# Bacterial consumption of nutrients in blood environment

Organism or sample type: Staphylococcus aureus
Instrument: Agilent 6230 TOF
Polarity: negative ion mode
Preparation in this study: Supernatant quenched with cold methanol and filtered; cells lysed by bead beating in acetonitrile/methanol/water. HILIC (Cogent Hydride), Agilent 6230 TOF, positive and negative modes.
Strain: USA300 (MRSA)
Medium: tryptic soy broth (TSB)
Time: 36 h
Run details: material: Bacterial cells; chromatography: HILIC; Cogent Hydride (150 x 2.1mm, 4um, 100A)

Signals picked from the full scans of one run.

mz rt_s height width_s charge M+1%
718.307 689 1.6e4 13 - -
383.188 689 1.5e4 4 - -
386.238 689 1.3e4 9 - -
472.272 689 9.9e3 7 - -
786.422 689 7.6e3 4 - -
560.309 689 7.2e3 5 - -
561.299 689 6.0e3 5 - -
789.416 689 5.7e3 12 - -
343.233 690 5.1e4 5 - -
558.320 690 3.6e4 5 - -
245.061 690 2.8e4 6 - -
134.866 690 1.8e4 10 - -
159.979 690 1.5e4 5 - -
160.976 690 1.4e4 4 - -
313.049 690 9.9e3 5 - -
148.949 690 9.9e3 4 - -
767.445 690 9.3e3 5 - -
608.305 690 8.4e3 7 - -
244.165 690 6.6e3 5 - -
426.269 691 3.4e4 5 1 25
327.065 691 2.7e4 5 - -
571.299 691 2.5e4 5 - -
84.009 691 2.2e4 22 - -
658.362 691 1.9e4 10 1 61
476.244 691 8.4e3 11 - -
216.936 691 6.9e3 4 - -
417.245 691 6.7e3 9 - -
446.258 692 4.9e4 5 1 30
310.150 692 3.6e4 7 1 22
215.138 692 1.8e4 10 - -
442.263 692 1.6e4 13 - -
753.434 692 1.6e4 8 1 49
628.349 692 1.4e4 15 1 60
665.338 692 1.2e4 4 - -
810.447 692 1.0e4 11 - -
715.378 692 9.0e3 11 - -
389.038 692 8.7e3 4 - -
395.054 692 8.1e3 4 - -
317.035 692 6.7e3 4 - -
421.222 693 4.6e4 7 1 33
174.955 693 4.1e4 7 - -
614.334 693 4.0e4 15 1 37
523.266 693 3.9e4 9 1 31
299.169 693 3.3e4 8 - -
267.057 693 3.1e4 10 - -
391.165 693 2.9e4 6 - -
364.197 693 2.9e4 7 - -
275.055 693 2.1e4 7 - -
177.086 693 2.1e4 17 - -
355.233 693 1.9e4 5 - -
343.043 693 1.6e4 7 - -
205.054 693 1.5e4 10 - -
189.040 693 1.2e4 7 - -
471.215 693 1.0e4 6 - -
725.386 693 9.3e3 7 - -
199.068 693 9.1e3 14 - -
601.288 693 8.5e3 7 - -
754.335 693 6.1e3 4 - -
203.056 694 4.1e4 9 - -
230.074 694 4.1e4 8 - -
119.946 694 2.7e4 20 - -
397.184 694 2.1e4 8 - -
615.325 694 1.6e4 9 - -
242.942 694 1.4e4 7 - -
661.287 694 1.4e4 5 - -
347.162 694 1.4e4 9 - -
216.059 694 1.0e4 6 - -
357.136 694 9.3e3 15 - -
511.129 694 8.6e3 7 - -
950.399 694 5.9e3 4 - -
832.423 695 3.6e4 8 1 45
956.540 695 3.1e4 9 1 50
213.084 695 3.1e4 16 - -
167.058 695 2.0e4 10 - -
263.171 695 1.5e4 8 - -
169.055 695 7.7e3 11 - -
541.321 695 6.9e3 9 - -
471.280 695 6.3e3 4 - -
414.146 695 6.2e3 5 - -
222.048 695 5.9e3 10 - -
517.282 696 2.7e4 12 - -
683.403 696 2.2e4 9 - -
201.123 696 1.9e4 14 - -
415.182 696 1.9e4 11 - -
586.353 696 1.8e4 8 - -
129.975 696 1.5e4 17 - -
474.241 696 1.4e4 15 - -
492.258 696 1.2e4 15 - -
566.292 696 1.1e4 13 - -
690.314 696 6.8e3 9 - -
700.335 696 6.6e3 5 - -
792.490 696 6.0e3 16 - -
337.163 697 3.7e4 12 - -
1158.093 697 3.3e4 26 1 37
293.138 697 3.1e4 15 1 16
407.215 697 2.8e4 15 - -
402.233 697 2.3e4 11 1 28
477.255 697 2.0e4 13 - -
460.227 697 1.7e4 7 - -
522.274 697 1.6e4 11 - -
